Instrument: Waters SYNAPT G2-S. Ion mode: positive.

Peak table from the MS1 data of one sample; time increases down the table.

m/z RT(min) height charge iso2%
289.124 10.01 5.4e2 - -
235.131 10.01 4.2e2 - -
191.105 10.01 4.2e2 - -
245.137 10.01 4.1e2 - -
274.172 10.01 3.8e2 - -
307.151 10.01 3.5e2 - -
174.103 10.01 2.6e2 - -
221.077 10.01 2.4e2 - -
232.169 10.01 2.4e2 - -
593.364 10.01 2.1e2 - -
122.072 10.01 2.1e2 - -
188.119 10.01 2.0e2 - -
327.226 10.07 1.1e3 - -
301.162 10.07 7.1e2 - -
255.120 10.07 6.0e2 - -
279.157 10.07 3.4e2 - -
126.077 10.07 1.9e2 - -
363.251 10.15 7.8e2 - -
164.119 10.15 3.5e2 - -
365.267 10.21 1.3e3 - -
495.340 10.21 1.1e3 - -
702.861 10.21 5.2e2 - -
144.080 10.21 4.6e2 - -
339.286 10.21 4.5e2 - -
140.070 10.21 4.3e2 - -
758.219 10.21 3.6e2 - -
760.219 10.21 2.7e2 - -
284.330 10.21 1.9e2 - -
192.176 10.21 1.2e2 - -
759.224 10.28 3.4e2 - -
118.065 10.28 2.6e2 - -
368.422 10.28 2.5e2 - -
136.076 10.28 2.4e2 - -
289.180 10.28 2.4e2 - -
200.238 10.28 2.2e2 - -
349.271 10.34 6.4e2 - -
269.210 10.34 3.1e2 - -
123.101 10.34 2.5e2 - -
284.294 10.34 2.0e2 - -
290.073 10.34 1.7e2 - -
430.913 10.42 1.7e3 - -
331.209 10.42 7.3e2 - -
307.187 10.42 5.3e2 - -
270.978 10.42 4.8e2 - -
277.140 10.42 2.9e2 - -
245.079 10.42 1.5e2 - -
650.847 10.42 1.5e2 - -
524.360 10.48 1.8e3 - -
230.248 10.48 6.7e2 - -
770.854 10.48 2.2e2 - -
126.086 10.48 1.9e2 - -
828.803 10.48 1.6e2 - -
498.900 10.53 6.8e2 - -
809.736 10.53 4.4e2 - -
150.091 10.53 3.7e2 - -
816.728 10.53 3.6e2 - -
333.334 10.53 2.4e2 - -
514.871 10.53 2.3e2 - -
762.741 10.53 2.2e2 - -
172.111 10.53 2.1e2 - -
429.240 10.61 1.4e3 - -
125.108 10.61 5.5e2 - -
799.697 10.61 5.2e2 - -
317.133 10.61 2.8e2 - -
313.162 10.61 2.8e2 - -
191.105 10.61 1.9e2 - -
127.087 10.61 1.6e2 - -
329.208 10.61 1.4e2 - -
830.719 10.61 1.2e2 - -
343.132 10.67 5.1e2 - -
251.125 10.67 4.3e2 - -
553.386 10.67 3.4e2 - -
138.092 10.67 3.0e2 - -
182.190 10.67 2.4e2 - -
126.067 10.67 2.3e2 - -
429.317 10.67 1.8e2 - -
262.181 10.67 1.8e2 - -
152.064 10.67 1.4e2 - -
195.122 10.75 3.0e2 - -
206.190 10.75 2.6e2 - -
259.153 10.75 2.5e2 - -
310.835 10.75 2.4e2 - -
221.151 10.75 2.4e2 - -
833.682 10.75 2.3e2 - -
310.207 10.75 1.6e2 - -
379.113 10.80 5.4e2 - -
800.697 10.80 4.0e2 - -
229.106 10.80 3.8e2 - -
173.108 10.80 2.1e2 - -
443.331 10.80 2.0e2 - -
177.102 10.80 1.9e2 - -
271.153 10.88 9.9e2 - -
136.087 10.88 3.3e2 - -
811.748 10.88 3.0e2 - -
227.954 10.88 2.3e2 - -
190.110 10.88 2.1e2 - -
368.871 10.88 2.0e2 - -
277.142 10.88 1.9e2 - -
175.035 10.88 1.8e2 - -
203.066 10.88 1.8e2 - -
317.121 10.94 5.0e2 - -
235.131 10.94 4.1e2 - -
757.702 10.94 3.7e2 - -
354.896 10.94 3.6e2 - -
351.099 10.94 3.4e2 - -
152.082 10.94 3.1e2 - -
556.858 10.94 2.7e2 - -
175.123 10.94 2.3e2 - -
582.402 10.99 8.4e2 - -
289.155 10.99 7.1e2 - -
135.092 10.99 2.8e2 - -
436.858 10.99 2.6e2 - -
122.072 10.99 1.7e2 - -
685.435 10.99 1.6e2 - -
457.272 11.07 4.5e2 - -
770.846 11.07 2.8e2 - -
192.112 11.07 2.6e2 - -
363.249 11.07 1.8e2 - -
809.729 11.13 4.3e2 - -
634.875 11.13 4.1e2 - -
139.087 11.13 4.0e2 - -
817.725 11.13 3.8e2 - -
249.182 11.13 2.9e2 - -
421.328 11.13 2.8e2 - -
217.144 11.13 2.8e2 - -
191.129 11.13 2.5e2 - -
188.120 11.13 2.4e2 - -
275.161 11.13 2.4e2 - -
844.729 11.13 2.2e2 - -
717.563 11.13 1.7e2 - -
661.460 11.13 1.2e2 - -
294.939 11.21 4.7e2 - -
202.134 11.21 2.3e2 - -
295.188 11.21 2.2e2 - -
174.103 11.21 2.0e2 - -
166.122 11.21 1.8e2 - -
180.080 11.21 1.6e2 - -
843.738 11.26 7.3e2 - -
249.146 11.26 3.0e2 - -
220.109 11.26 2.7e2 - -
231.145 11.26 2.6e2 - -
294.175 11.26 2.6e2 - -
280.195 11.26 1.7e2 - -
167.094 11.26 1.6e2 - -
810.747 11.34 7.7e2 - -
149.108 11.34 3.4e2 - -
291.157 11.34 3.2e2 - -
269.136 11.34 2.9e2 - -
259.152 11.34 2.8e2 - -
307.151 11.34 2.8e2 - -
124.076 11.34 2.6e2 - -
217.082 11.34 2.4e2 - -
430.916 11.40 9.1e2 - -
136.113 11.40 6.8e2 - -
329.229 11.40 3.4e2 - -
624.844 11.40 2.9e2 - -
265.141 11.40 2.8e2 - -
684.204 11.40 2.5e2 - -
148.112 11.40 1.5e2 - -
455.311 11.46 5.3e2 - -
253.141 11.46 2.1e2 - -
241.106 11.46 1.8e2 - -
336.838 11.46 1.3e2 - -
139.124 11.53 3.0e2 - -
746.597 11.53 1.9e2 - -
818.723 11.53 1.7e2 - -
221.151 11.53 1.4e2 - -
218.108 11.59 7.0e2 - -
640.442 11.59 4.5e2 - -
661.469 11.59 4.3e2 - -
274.170 11.59 4.3e2 - -
263.124 11.59 3.9e2 - -
191.106 11.59 3.1e2 - -
178.135 11.59 3.1e2 - -
165.140 11.59 2.8e2 - -
692.833 11.59 2.7e2 - -
122.072 11.59 2.2e2 - -
258.138 11.59 2.1e2 - -
745.595 11.59 1.9e2 - -
313.160 11.67 3.2e2 - -
422.883 11.67 3.1e2 - -
363.253 11.67 2.7e2 - -
172.112 11.67 2.6e2 - -
373.222 11.67 2.4e2 - -
136.076 11.67 2.2e2 - -
304.299 11.67 1.8e2 - -
422.238 11.67 1.4e2 - -
172.087 11.67 1.2e2 - -
810.753 11.72 7.3e2 - -
801.693 11.72 2.8e2 - -
836.755 11.72 2.5e2 - -
137.071 11.72 2.4e2 - -
202.109 11.72 2.3e2 - -
327.251 11.72 2.2e2 - -
349.184 11.72 2.0e2 - -
214.149 11.72 1.8e2 - -
109.077 11.80 6.4e2 - -
178.160 11.80 2.7e2 - -
211.096 11.80 2.2e2 - -
280.097 11.80 2.0e2 - -
399.249 11.80 1.8e2 - -
337.236 11.86 3.0e2 - -
488.874 11.86 2.0e2 - -
149.023 11.86 1.7e2 - -
311.927 11.86 1.5e2 - -
158.191 11.86 1.4e2 - -
357.148 11.92 1.5e3 1 -
469.328 11.92 1.0e3 1 -
134.072 11.92 3.5e2 - -
133.077 11.92 2.9e2 - -
425.135 11.92 2.9e2 - -
192.176 11.92 2.8e2 - -
126.077 11.92 2.1e2 - -
245.115 11.92 1.5e2 - -
375.248 11.92 1.4e2 - -
201.110 11.99 5.3e2 - -
273.133 11.99 2.4e2 - -
259.914 11.99 1.6e2 - -
317.136 12.05 4.8e2 - -
299.110 12.05 3.8e2 - -
261.145 12.05 2.9e2 - -
368.870 12.05 2.2e2 - -
244.120 12.05 1.5e2 - -
195.123 12.05 1.5e2 - -
111.092 12.13 6.3e2 - -
271.115 12.13 2.5e2 - -
153.115 12.13 2.2e2 - -
171.120 12.13 2.1e2 - -
272.153 12.13 2.1e2 - -
182.191 12.13 1.9e2 - -
685.434 12.13 1.5e2 - -
161.108 12.18 3.5e2 - -
262.112 12.18 2.7e2 - -
589.521 12.18 2.4e2 - -
258.278 12.18 2.3e2 - -
175.123 12.18 2.0e2 - -
147.005 12.18 1.8e2 - -
410.856 12.26 2.8e2 - -
193.130 12.26 2.5e2 - -
166.109 12.26 2.4e2 - -
277.105 12.26 2.3e2 - -
232.170 12.26 2.1e2 - -
223.095 12.26 2.1e2 - -
299.186 12.26 2.1e2 - -
175.035 12.26 1.7e2 - -
369.295 12.26 1.6e2 - -
356.286 12.26 1.5e2 - -
135.004 12.32 7.7e2 - -
758.707 12.32 3.1e2 - -
801.701 12.32 2.2e2 - -
773.619 12.32 1.7e2 - -
493.352 12.32 1.6e2 - -
156.081 12.38 3.1e2 - -
563.501 12.38 2.6e2 - -
191.129 12.38 2.6e2 - -
295.152 12.38 2.5e2 - -
126.086 12.38 2.2e2 - -
355.282 12.45 5.9e2 - -
553.389 12.45 4.6e2 - -
317.127 12.45 4.5e2 - -
230.136 12.45 4.0e2 - -
103.076 12.45 3.6e2 - -
811.742 12.45 2.7e2 - -
399.251 12.45 2.6e2 - -
243.942 12.51 5.6e2 - -
313.164 12.51 4.2e2 - -
762.740 12.51 3.3e2 - -
241.179 12.51 3.1e2 - -
265.143 12.51 2.6e2 - -
327.252 12.51 2.0e2 - -
234.893 12.51 1.9e2 - -
207.125 12.51 1.9e2 - -
800.680 12.51 1.5e2 - -
214.115 12.51 1.2e2 - -
309.203 12.59 5.8e2 - -
107.061 12.59 4.4e2 - -
799.706 12.59 4.3e2 - -
810.766 12.59 2.8e2 - -
151.099 12.59 2.3e2 - -
139.097 12.59 2.2e2 - -
429.318 12.59 1.8e2 - -
184.112 12.59 1.7e2 - -
193.083 12.59 1.5e2 - -
203.129 12.59 1.4e2 - -
167.080 12.65 3.4e2 - -
279.157 12.65 3.1e2 - -
199.095 12.65 2.9e2 - -
175.086 12.65 2.6e2 - -
304.302 12.65 2.1e2 - -
237.147 12.65 1.8e2 - -
836.766 12.72 1.1e3 - -
158.097 12.72 8.6e2 1 -
245.100 12.72 8.2e2 - -
757.704 12.72 6.1e2 - -
761.735 12.72 5.7e2 - -
108.081 12.72 4.2e2 - -
151.123 12.72 3.9e2 - -
829.722 12.72 3.7e2 - -
180.113 12.72 2.9e2 - -
124.077 12.72 2.8e2 - -
291.193 12.72 2.8e2 - -
812.759 12.72 2.6e2 - -
181.096 12.72 2.3e2 - -
190.134 12.72 2.1e2 - -
217.081 12.72 1.9e2 - -
839.787 12.72 1.2e2 - -
187.095 12.78 5.5e2 - -
354.285 12.78 5.2e2 1 -
147.093 12.78 3.0e2 - -
521.969 12.78 2.3e2 - -
302.078 12.78 2.3e2 - -
180.102 12.78 2.2e2 - -
166.135 12.78 2.1e2 - -
297.132 12.78 1.2e2 - -
483.179 12.84 6.9e2 - -
745.595 12.84 6.5e2 1 -
157.084 12.84 6.4e2 - -
111.093 12.84 5.0e2 - -
771.611 12.84 4.1e2 - -
261.147 12.84 3.9e2 - -
817.725 12.84 3.3e2 - -
779.767 12.84 2.8e2 - -
249.147 12.84 2.7e2 - -
535.194 12.84 2.2e2 - -
295.188 12.84 2.2e2 - -
277.140 12.84 2.1e2 - -
262.116 12.84 2.1e2 - -
231.118 12.92 4.4e2 - -
369.298 12.92 3.4e2 - -
165.103 12.92 3.2e2 - -
307.152 12.92 2.8e2 - -
221.114 12.92 2.5e2 - -
329.160 12.92 2.2e2 - -
256.263 12.92 1.9e2 - -
284.330 12.92 1.7e2 - -
274.172 12.97 3.8e2 - -
207.097 12.97 3.0e2 - -
493.349 12.97 2.5e2 - -
221.076 12.97 2.3e2 - -
204.125 12.97 2.2e2 - -
421.234 13.05 4.7e2 - -
236.170 13.05 4.1e2 - -
769.598 13.05 2.8e2 - -
399.178 13.11 8.0e2 - -
239.089 13.11 7.1e2 - -
291.156 13.11 2.9e2 - -
261.131 13.18 1.0e3 - -
165.114 13.18 9.3e2 - -
301.163 13.18 7.9e2 - -
233.078 13.18 7.0e2 - -
757.707 13.18 6.2e2 - -
102.128 13.18 5.6e2 - -
242.847 13.18 4.2e2 - -
171.063 13.18 3.3e2 - -
176.119 13.18 3.0e2 - -
189.051 13.18 2.6e2 - -
469.329 13.18 2.4e2 - -
319.226 13.18 2.2e2 - -
213.111 13.24 1.7e3 - -
785.723 13.24 1.6e3 - -
843.731 13.24 1.5e3 - -
107.967 13.24 1.5e3 - -
257.136 13.24 1.2e3 - -
148.087 13.24 1.1e3 - -
243.120 13.24 9.2e2 - -
342.869 13.24 7.2e2 - -
193.132 13.24 6.7e2 - -
230.073 13.24 6.6e2 - -
252.876 13.24 6.1e2 - -
110.072 13.24 6.0e2 - -
421.229 13.24 5.6e2 - -
175.954 13.24 4.3e2 - -
375.213 13.24 3.3e2 - -
313.234 13.24 3.3e2 - -
359.203 13.24 3.2e2 - -
302.144 13.24 2.8e2 - -
271.166 13.30 1.5e3 - -
105.954 13.30 1.1e3 - -
189.114 13.30 9.0e2 - -
162.103 13.30 8.0e2 - -
178.123 13.30 6.7e2 - -
175.098 13.30 5.3e2 - -
103.956 13.38 1.9e3 - -
144.983 13.38 1.3e3 - -
146.981 13.38 7.4e2 - -
290.075 13.38 5.4e2 - -
105.963 13.44 1.3e3 - -
134.955 13.44 1.3e3 - -
121.958 13.44 1.3e3 - -
149.953 13.44 1.0e3 - -
133.064 13.44 9.8e2 - -
156.890 13.44 8.6e2 - -
122.964 13.52 1.3e3 - -
114.965 13.52 8.0e2 - -
137.965 13.52 6.4e2 - -
111.969 13.58 9.6e2 - -
154.968 13.58 3.9e2 - -
115.979 13.58 3.1e2 - -
104.010 13.65 5.4e2 - -
160.965 13.65 4.4e2 - -
